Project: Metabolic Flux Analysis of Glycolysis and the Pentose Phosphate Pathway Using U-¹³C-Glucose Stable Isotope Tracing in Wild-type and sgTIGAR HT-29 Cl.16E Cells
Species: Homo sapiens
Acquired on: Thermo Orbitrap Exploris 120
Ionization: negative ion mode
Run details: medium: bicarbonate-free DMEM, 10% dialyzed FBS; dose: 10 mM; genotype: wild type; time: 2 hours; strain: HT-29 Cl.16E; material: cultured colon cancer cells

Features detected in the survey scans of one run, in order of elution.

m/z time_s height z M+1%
119.9470 2 4.4e5 - -
85.9996 2 2.5e5 - -
73.0295 3 3.5e5 - -
141.8681 3 2.8e5 - -
160.8420 4 3.8e5 - -
189.8580 4 3.0e5 - -
232.9754 4 7.5e5 1 9
162.8391 4 3.8e5 1 5
143.8652 4 2.2e5 1 10
119.9470 4 3.9e5 - -
141.8682 4 3.0e5 - -
187.8610 5 4.4e5 - -
162.8391 5 4.0e5 - -
168.9894 5 7.6e5 - -
116.9286 6 3.6e5 - -
168.9894 6 7.0e5 - -
168.9894 7 7.4e5 - -
73.0295 9 3.0e5 - -
160.8424 9 2.6e5 - -
143.9915 9 3.6e5 - -
85.0043 9 3.1e5 - -
187.8610 9 2.6e5 - -
85.9996 9 2.3e5 - -
141.8684 9 2.0e5 - -
119.9470 10 4.4e5 - -
85.0043 10 3.3e5 - -
112.0517 13 3.7e5 - -
85.9996 13 2.3e5 - -
119.9470 15 4.3e5 - -
168.9894 17 7.1e5 - -
119.9470 19 4.2e5 - -
143.9915 19 3.8e5 - -
607.0699 21 3.9e5 1 30
409.3112 21 3.6e5 1 33
443.2474 21 2.6e5 1 28
625.0615 21 2.6e5 1 30
623.0649 21 2.3e5 1 25
407.2954 21 2.1e5 - -
343.1703 21 1.0e6 1 30
489.2774 21 4.2e5 1 33
242.1762 21 3.4e5 - -
165.0408 21 3.3e5 - -
555.2856 21 2.6e5 - -
297.0471 21 2.6e5 - -
417.3221 21 2.5e5 - -
449.1354 21 2.5e5 - -
205.1598 21 1.1e6 - -
250.1449 21 7.3e5 - -
301.1660 21 5.6e5 - -
848.5345 21 5.2e5 1 67
91.0220 21 3.8e5 - -
543.2964 21 2.4e5 - -
468.9703 21 2.0e5 - -
389.2908 21 1.9e5 - -
313.0786 21 1.8e5 - -
321.2066 22 7.1e5 - -
434.2660 22 7.0e5 - -
550.2820 22 3.2e5 - -
507.2881 22 3.0e5 - -
791.4863 22 2.1e5 - -
819.5181 22 7.3e5 - -
233.1547 22 5.6e5 1 19
558.2601 22 2.8e5 1 32
410.2215 22 2.4e5 - -
547.3075 22 1.9e5 - -
116.9286 22 1.2e6 - -
899.3463 22 8.6e5 1 53
404.1503 22 7.4e5 1 34
85.9996 22 5.2e5 - -
243.8993 22 4.3e5 - -
126.9050 22 4.2e5 - -
368.9766 22 3.0e5 - -
891.3683 22 2.4e5 - -
793.5014 22 2.0e5 - -
378.1565 22 1.8e5 - -
479.2836 22 1.5e6 1 31
211.1340 22 1.5e6 - -
492.0459 22 1.1e6 1 23
765.2633 22 1.0e6 1 65
321.2109 22 8.2e5 - -
410.1616 22 7.5e5 - -
407.1873 22 7.5e5 - -
224.0279 22 6.8e5 - -
368.2418 22 6.6e5 - -
719.2426 22 4.9e5 - -
745.5026 22 4.7e5 - -
167.1441 22 4.7e5 - -
112.9856 22 4.6e5 - -
73.0295 22 4.5e5 - -
366.2262 22 4.5e5 - -
424.1777 22 4.4e5 - -
421.2030 22 4.2e5 - -
121.2699 22 2.6e5 - -
471.0620 23 1.9e6 1 26
751.2478 23 1.7e6 1 47
239.0596 23 1.0e6 - -
309.2799 23 9.2e5 - -
713.3220 23 8.1e5 1 55
729.2968 23 7.1e5 1 58
419.2391 23 6.2e5 - -
396.1461 23 5.4e5 - -
225.0252 23 5.1e5 - -
277.1809 23 4.0e5 - -
727.2809 23 3.3e5 - -
695.3118 23 3.1e5 - -
589.5178 23 3.1e5 - -
295.2643 23 3.0e5 - -
329.2487 23 1.7e6 1 29
691.2112 23 1.6e6 1 37
289.0871 23 1.3e6 - -
309.1743 23 1.1e6 - -
658.5166 23 8.4e5 - -
341.2697 23 8.2e5 - -
221.1547 23 6.8e5 - -
350.1253 23 6.4e5 - -
630.4852 23 6.1e5 - -
864.5758 23 5.6e5 1 63
353.2002 23 5.5e5 - -
307.2643 23 5.3e5 - -
346.2073 23 4.5e5 - -
75.9219 23 4.3e5 - -
711.3060 23 3.9e5 - -
606.8463 23 3.9e5 - -
310.2834 23 3.8e5 - -
381.2409 23 3.6e5 - -
705.2963 23 3.5e5 - -
154.9905 23 3.5e5 - -
587.5022 23 3.5e5 - -
892.6068 23 3.1e5 - -
685.2890 23 1.6e6 1 44
737.2322 23 1.5e6 1 41
347.2035 23 1.3e6 - -
201.0710 23 1.2e6 - -
157.0239 23 1.1e6 - -
842.5915 23 1.1e6 1 51
561.4864 23 9.3e5 1 45
75.7000 23 8.0e5 - -
134.8946 23 7.4e5 - -
559.4707 23 6.5e5 - -
425.0563 23 6.4e5 - -
393.1716 23 4.4e5 - -
631.4881 23 4.4e5 - -
803.5638 23 4.2e5 - -
805.6151 23 4.1e5 - -
338.1247 23 3.8e5 - -
351.2518 23 3.5e5 - -
90.0097 23 3.4e5 - -
461.2940 23 3.4e5 - -
504.0471 23 3.4e5 - -
298.1296 23 3.1e5 - -
445.1868 23 2.7e5 - -
347.1509 23 2.6e5 - -
340.2105 23 1.3e6 - -
533.4547 23 1.2e6 1 43
802.5972 23 9.3e5 - -
184.9843 23 8.4e5 - -
171.1026 23 8.0e5 - -
112.0517 23 5.5e5 - -
166.0509 23 4.9e5 - -
90.7313 23 4.6e5 - -
335.1106 23 4.0e5 - -
694.2112 23 3.9e5 - -
831.5951 23 3.9e5 - -
850.5965 23 3.4e5 - -
323.1687 23 3.3e5 - -
266.1471 23 3.2e5 - -
891.5945 23 3.0e5 - -
326.1821 23 3.0e5 - -
224.0315 23 2.8e5 - -
320.2207 23 2.7e5 - -
249.1496 24 1.8e6 1 20
299.2017 24 1.5e6 1 25
840.5760 24 9.2e5 1 34
814.5607 24 8.2e5 - -
277.2173 24 7.8e5 - -
91.0301 24 6.1e5 - -
679.2810 24 5.7e5 - -
898.5790 24 4.6e5 - -
472.0563 24 4.2e5 - -
210.0771 24 4.1e5 - -
839.5640 24 3.7e5 - -
149.0608 24 3.5e5 - -
867.5943 24 2.9e5 - -
183.0118 24 2.7e5 - -
267.2329 24 1.8e6 1 19
356.2628 24 1.2e6 - -
804.5768 24 1.0e6 1 55
238.0721 24 9.0e5 - -
802.5602 24 8.4e5 - -
335.2206 24 6.6e5 - -
277.1445 24 6.2e5 - -
653.2655 24 5.9e5 - -
323.2204 24 5.0e5 - -
158.0611 24 4.7e5 - -
321.2200 24 4.6e5 - -
236.1054 24 3.5e5 - -
1012.7944 24 3.5e5 - -
474.2341 24 3.2e5 - -
776.5808 24 1.1e6 1 69
357.1495 24 1.1e6 1 33
